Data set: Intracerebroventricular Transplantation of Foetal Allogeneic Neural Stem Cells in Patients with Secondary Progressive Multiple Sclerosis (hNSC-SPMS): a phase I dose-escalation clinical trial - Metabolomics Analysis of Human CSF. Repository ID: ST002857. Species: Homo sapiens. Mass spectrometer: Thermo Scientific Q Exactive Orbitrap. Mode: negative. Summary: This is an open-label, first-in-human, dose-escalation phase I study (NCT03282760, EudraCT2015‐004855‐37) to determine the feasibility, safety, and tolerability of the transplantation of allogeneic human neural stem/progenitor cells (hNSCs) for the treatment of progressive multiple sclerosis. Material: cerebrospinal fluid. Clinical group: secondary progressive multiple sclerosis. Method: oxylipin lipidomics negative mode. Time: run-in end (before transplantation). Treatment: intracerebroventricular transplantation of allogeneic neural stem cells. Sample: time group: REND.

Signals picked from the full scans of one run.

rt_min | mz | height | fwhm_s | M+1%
5.62 | 375.059 | 1.2e5 | 2 | -
5.62 | 120.942 | 9.9e4 | 3 | -
5.62 | 462.840 | 7.6e4 | 2 | -
5.62 | 340.001 | 7.2e4 | 3 | -
5.62 | 639.127 | 2.4e5 | 2 | -
5.62 | 550.132 | 1.8e5 | 2 | -
5.62 | 449.063 | 1.3e5 | 3 | -
5.62 | 208.976 | 1.3e5 | 3 | -
5.62 | 634.057 | 1.3e5 | 1 | -
5.62 | 448.083 | 9.7e4 | 3 | -
5.62 | 120.960 | 7.2e4 | 3 | -
5.62 | 555.097 | 6.8e4 | 4 | -
5.62 | 226.986 | 6.2e4 | 3 | -
5.63 | 431.123 | 2.0e5 | 3 | -
5.63 | 461.399 | 1.3e5 | 2 | -
5.63 | 510.320 | 1.1e5 | 2 | -
5.63 | 338.988 | 1.0e5 | 3 | -
5.63 | 567.161 | 8.7e4 | 4 | -
5.63 | 462.398 | 7.2e4 | 3 | -
5.63 | 281.016 | 1.5e5 | 3 | -
5.63 | 635.055 | 1.5e5 | 2 | -
5.63 | 283.995 | 1.1e5 | 2 | -
5.64 | 633.057 | 2.8e5 | 2 | -
5.64 | 529.104 | 2.4e5 | 3 | -
5.64 | 375.043 | 1.9e5 | 3 | -
5.64 | 554.145 | 1.7e5 | 4 | -
5.64 | 579.180 | 1.1e5 | 3 | -
5.64 | 526.107 | 1.1e5 | 3 | -
5.64 | 538.132 | 1.0e5 | 3 | -
5.64 | 134.893 | 9.1e4 | 4 | -
5.64 | 191.019 | 7.2e4 | 7 | -
5.64 | 301.006 | 7.1e4 | 2 | -
5.64 | 103.039 | 6.3e4 | 3 | -
5.65 | 565.165 | 3.0e5 | 4 | -
5.65 | 566.163 | 1.9e5 | 3 | -
5.65 | 391.252 | 1.1e5 | 2 | -
5.65 | 477.073 | 6.9e4 | 2 | -
5.65 | 449.044 | 2.3e5 | 3 | 38
5.65 | 491.090 | 1.2e5 | 2 | -
5.65 | 139.006 | 5.9e4 | 5 | -
5.66 | 537.077 | 7.0e4 | 2 | -
5.66 | 367.264 | 8.7e4 | 2 | -
5.67 | 508.310 | 2.4e5 | 1 | 50
5.67 | 505.925 | 2.1e5 | 2 | -
5.67 | 583.139 | 6.3e4 | 2 | -
5.67 | 167.019 | 1.5e5 | 4 | -
5.67 | 490.998 | 6.6e4 | 3 | -
5.68 | 315.057 | 2.9e5 | 3 | -
5.68 | 285.065 | 2.2e5 | 2 | -
5.68 | 707.076 | 2.2e5 | 3 | 67
5.68 | 581.050 | 1.7e5 | 2 | 60
5.68 | 137.044 | 1.1e5 | 2 | -
5.68 | 223.375 | 1.1e5 | 2 | -
5.68 | 238.672 | 1.0e5 | 2 | -
5.68 | 239.445 | 9.9e4 | 3 | -
5.68 | 674.148 | 9.4e4 | 2 | -
5.68 | 313.496 | 8.7e4 | 1 | -
5.68 | 656.908 | 8.4e4 | 3 | -
5.68 | 653.404 | 7.9e4 | 2 | -
5.68 | 583.027 | 6.4e4 | 2 | -
5.68 | 283.086 | 6.0e4 | 3 | -
5.68 | 297.581 | 5.7e4 | 3 | -
5.68 | 301.041 | 5.6e4 | 2 | -
5.68 | 265.148 | 5.4e4 | 5 | -
5.68 | 371.053 | 5.2e4 | 2 | -
5.68 | 735.095 | 4.9e4 | 2 | -
5.68 | 103.038 | 4.9e4 | 3 | -
5.68 | 206.996 | 3.6e4 | 2 | -
5.68 | 433.103 | 2.9e5 | 2 | 30
5.68 | 300.043 | 2.7e5 | 2 | -
5.68 | 136.047 | 1.6e5 | 2 | -
5.68 | 222.679 | 9.4e4 | 2 | -
5.68 | 241.039 | 8.9e4 | 2 | -
5.68 | 169.034 | 7.7e4 | 2 | -
5.68 | 718.107 | 7.3e4 | 2 | -
5.68 | 243.053 | 6.5e4 | 2 | -
5.68 | 314.491 | 6.1e4 | 2 | -
5.68 | 150.988 | 5.7e4 | 1 | -
5.68 | 697.170 | 5.5e4 | 3 | -
5.68 | 156.980 | 4.2e4 | 3 | -
5.69 | 312.506 | 1.8e5 | 3 | -
5.69 | 672.147 | 1.8e5 | 2 | -
5.69 | 164.821 | 1.6e5 | 2 | -
5.69 | 210.066 | 8.1e4 | 3 | -
5.69 | 211.046 | 7.7e4 | 3 | -
5.69 | 422.190 | 6.3e4 | 3 | -
5.69 | 379.269 | 5.2e4 | 3 | -
5.69 | 162.893 | 4.2e4 | 3 | -
5.69 | 138.026 | 3.0e4 | 3 | -
5.69 | 499.364 | 8.3e4 | 3 | -
5.69 | 508.316 | 8.2e4 | 2 | -
5.69 | 227.022 | 6.5e4 | 2 | -
5.69 | 101.932 | 3.5e4 | 2 | -
5.70 | 595.102 | 7.1e4 | 2 | -
5.70 | 243.060 | 2.9e4 | 1 | -
5.70 | 195.810 | 2.4e4 | 1 | -
5.70 | 745.118 | 8.6e4 | 2 | -
5.70 | 747.118 | 5.3e4 | 3 | -
5.70 | 781.095 | 3.8e4 | 1 | -
5.70 | 375.025 | 2.7e4 | 4 | -
5.71 | 299.259 | 2.4e4 | 3 | -
5.73 | 475.132 | 3.0e5 | 2 | 42
5.73 | 521.137 | 1.6e5 | 2 | 44
5.73 | 613.076 | 1.1e5 | 2 | 47
5.73 | 431.033 | 9.8e4 | 8 | -
5.73 | 433.029 | 2.6e4 | 3 | -
5.73 | 785.054 | 1.2e5 | 2 | 66
5.74 | 659.027 | 2.2e5 | 2 | -
5.74 | 795.148 | 2.1e5 | 2 | 70
5.74 | 660.028 | 1.5e5 | 2 | 67
5.74 | 669.121 | 1.1e5 | 2 | -
5.74 | 641.014 | 5.1e4 | 5 | 51
5.74 | 596.102 | 1.7e5 | 2 | 52
5.74 | 735.064 | 5.1e4 | 8 | -
5.74 | 313.238 | 4.3e4 | 1 | -
5.74 | 656.070 | 4.1e4 | 2 | -
5.74 | 449.312 | 3.1e4 | 5 | -
5.75 | 597.080 | 1.0e5 | 2 | 50
5.75 | 669.459 | 2.7e4 | 3 | -
5.76 | 701.166 | 2.6e5 | 3 | 56
5.76 | 522.327 | 1.4e5 | 2 | 51
5.76 | 519.832 | 6.6e4 | 2 | -
5.76 | 519.854 | 6.3e4 | 2 | -
5.76 | 524.333 | 5.1e4 | 2 | -
5.76 | 152.045 | 2.5e4 | 2 | -
5.76 | 419.051 | 3.3e5 | 3 | 34
5.76 | 594.123 | 3.2e5 | 3 | 48
5.76 | 696.147 | 1.9e5 | 3 | 71
5.76 | 423.009 | 1.6e5 | 2 | 31
5.76 | 539.093 | 1.4e5 | 3 | 31
5.76 | 347.011 | 1.3e5 | 3 | -
5.76 | 304.964 | 1.2e5 | 2 | -
5.76 | 589.070 | 1.1e5 | 2 | 39
5.76 | 699.149 | 1.1e5 | 3 | 63
5.76 | 771.117 | 1.1e5 | 2 | 53
5.76 | 465.057 | 1.1e5 | 3 | 35
5.76 | 695.166 | 8.3e4 | 3 | -
5.76 | 710.166 | 7.2e4 | 4 | 72
5.76 | 477.343 | 5.1e4 | 3 | -
5.76 | 274.972 | 4.6e4 | 2 | -
5.76 | 389.058 | 4.1e4 | 2 | -
5.76 | 715.181 | 3.6e4 | 4 | -
5.76 | 680.154 | 2.8e4 | 2 | -
5.76 | 645.103 | 2.6e4 | 3 | -
5.76 | 181.061 | 2.2e4 | 3 | -
5.77 | 681.151 | 5.8e4 | 4 | -
5.77 | 682.151 | 4.2e4 | 4 | 57
5.77 | 415.092 | 4.1e4 | 2 | -
5.77 | 414.998 | 3.9e4 | 3 | -
5.77 | 350.970 | 3.1e4 | 2 | -
5.77 | 463.096 | 6.6e4 | 2 | -
5.77 | 571.111 | 5.8e4 | 3 | 48
5.77 | 433.103 | 4.7e4 | 3 | -
5.77 | 393.017 | 3.4e4 | 2 | -
5.77 | 343.053 | 2.8e4 | 3 | -
5.78 | 719.150 | 2.9e5 | 3 | 69
5.78 | 167.019 | 7.6e4 | 4 | -
5.78 | 773.205 | 5.2e4 | 3 | 73
5.78 | 211.046 | 4.5e4 | 4 | -
5.78 | 169.034 | 3.7e4 | 3 | -
5.78 | 422.190 | 2.5e4 | 2 | -
5.78 | 716.182 | 2.3e4 | 2 | -
5.78 | 734.065 | 1.0e5 | 9 | -
5.78 | 164.820 | 6.5e4 | 3 | -
5.78 | 644.105 | 6.4e4 | 5 | -
5.78 | 746.169 | 6.1e4 | 2 | 59
5.78 | 150.988 | 3.2e4 | 4 | -
5.78 | 433.012 | 2.8e4 | 3 | -
5.79 | 734.096 | 2.7e5 | 2 | 66
5.79 | 224.031 | 2.4e5 | 2 | -
5.79 | 490.996 | 1.8e5 | 4 | 46
5.79 | 165.261 | 1.6e5 | 3 | -
5.79 | 756.115 | 1.2e5 | 2 | -
5.79 | 757.115 | 1.2e5 | 1 | 60
5.79 | 323.220 | 4.1e4 | 2 | -
5.79 | 761.131 | 3.4e4 | 2 | -
5.80 | 255.233 | 3.1e5 | 2 | 15
5.80 | 210.066 | 7.6e4 | 4 | -
5.80 | 587.508 | 4.0e4 | 2 | -
5.80 | 403.306 | 1.2e5 | 2 | -
5.80 | 613.542 | 5.1e4 | 2 | -
5.80 | 138.066 | 2.2e4 | 3 | -
5.81 | 447.064 | 1.3e5 | 3 | 32
5.81 | 281.249 | 9.8e4 | 2 | -
5.81 | 283.264 | 7.7e4 | 2 | -
5.81 | 595.494 | 2.8e4 | 2 | -
5.81 | 171.077 | 2.2e4 | 7 | -
5.81 | 667.142 | 1.8e5 | 2 | 60
5.81 | 721.126 | 1.2e5 | 1 | 44
5.81 | 357.014 | 9.1e4 | 4 | -
5.81 | 164.818 | 8.8e4 | 4 | -
5.81 | 222.679 | 5.9e4 | 3 | -
5.81 | 238.672 | 5.5e4 | 4 | -
5.81 | 148.818 | 3.3e4 | 4 | -
5.81 | 565.109 | 2.8e4 | 3 | -
5.81 | 600.061 | 2.2e4 | 2 | -
5.82 | 793.169 | 2.1e5 | 2 | 81
5.82 | 797.127 | 1.9e5 | 2 | 76
5.82 | 685.152 | 1.5e5 | 2 | 69
5.82 | 492.996 | 5.4e4 | 4 | -
